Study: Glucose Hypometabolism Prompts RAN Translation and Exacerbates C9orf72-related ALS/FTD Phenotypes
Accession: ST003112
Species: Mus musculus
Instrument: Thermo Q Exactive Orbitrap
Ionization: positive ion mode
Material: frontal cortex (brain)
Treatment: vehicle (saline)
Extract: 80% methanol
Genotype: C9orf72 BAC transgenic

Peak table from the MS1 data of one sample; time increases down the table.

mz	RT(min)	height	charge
163.127	0.42	2.8e4	-
83.058	0.97	2.5e4	-
75.100	1.03	4.2e4	-
233.914	1.13	1.6e4	-
152.948	1.15	1.6e4	-
163.139	1.17	2.3e4	-
170.128	1.19	4.8e4	-
265.176	1.45	3.9e4	-
163.125	1.49	2.1e4	-
101.107	1.56	2.0e4	-
101.115	1.56	1.8e4	-
100.112	1.63	2.1e5	-
163.140	1.65	2.2e4	-
104.107	1.81	1.3e5	-
554.174	1.86	5.5e4	1
628.192	1.86	5.0e4	1
480.155	1.86	2.9e4	1
776.227	1.86	2.1e4	-
777.229	1.86	1.9e4	-
702.210	1.88	3.4e4	1
463.129	1.88	2.1e4	-
371.099	1.88	1.9e4	-
850.246	1.88	1.8e4	-
163.126	1.93	2.0e4	-
449.347	1.95	6.2e4	1
398.240	1.95	4.4e4	-
505.409	1.95	2.1e4	-
759.218	1.95	1.9e4	-
129.102	1.97	6.3e4	-
421.315	1.97	3.1e4	-
291.215	2.02	2.6e5	1
219.173	2.02	1.5e5	1
236.200	2.02	1.1e5	1
195.137	2.02	9.4e4	1
181.122	2.02	2.4e4	-
367.267	2.02	2.0e4	-
163.111	2.02	1.9e4	-
149.096	2.02	1.6e4	-
205.143	2.04	1.0e5	-
222.169	2.04	6.9e4	-
310.221	2.04	6.0e4	-
293.194	2.04	4.8e4	-
340.268	2.04	2.5e4	-
306.263	2.06	8.6e4	1
324.237	2.06	4.6e4	-
244.154	2.06	2.6e4	-
319.167	2.06	2.1e4	-
258.169	2.06	2.1e4	-
384.294	2.09	1.4e5	1
265.200	2.09	9.8e4	-
250.200	2.09	6.1e4	-
183.077	2.09	4.0e4	-
313.197	2.09	3.2e4	-
292.174	2.09	3.0e4	-
187.096	2.09	3.0e4	-
213.147	2.09	2.2e4	-
234.177	2.09	1.6e4	-
266.159	2.11	2.3e5	-
249.132	2.11	2.1e5	1
282.226	2.11	8.6e4	-
212.143	2.11	8.0e4	-
322.184	2.11	5.0e4	-
191.163	2.11	4.0e4	-
283.114	2.11	3.5e4	-
235.153	2.11	3.4e4	-
285.145	2.11	3.0e4	-
315.176	2.11	2.5e4	-
231.158	2.11	2.3e4	-
246.169	2.11	1.8e4	-
249.169	2.13	1.6e5	1
266.195	2.13	1.3e5	-
278.159	2.13	9.5e4	-
228.195	2.13	7.5e4	-
224.185	2.13	6.6e4	-
271.114	2.13	5.9e4	-
236.148	2.13	4.9e4	-
214.179	2.13	4.4e4	-
271.151	2.13	3.8e4	-
173.081	2.13	3.7e4	-
222.184	2.13	1.8e4	-
237.148	2.13	1.5e4	-
217.106	2.15	1.7e5	1
233.174	2.15	1.7e5	-
207.158	2.15	1.0e5	-
219.122	2.15	3.5e4	-
113.059	2.15	3.3e4	-
192.138	2.15	2.8e4	-
234.148	2.15	2.3e4	-
296.242	2.15	1.9e4	-
101.059	2.15	1.9e4	-
212.200	2.15	1.8e4	-
155.106	2.15	1.7e4	-
264.179	2.15	1.7e4	-
245.185	2.15	1.6e4	-
175.132	2.17	1.9e5	-
309.236	2.17	1.2e5	-
289.140	2.17	1.1e5	-
117.091	2.17	1.1e5	-
234.133	2.17	9.5e4	-
208.169	2.17	4.7e4	-
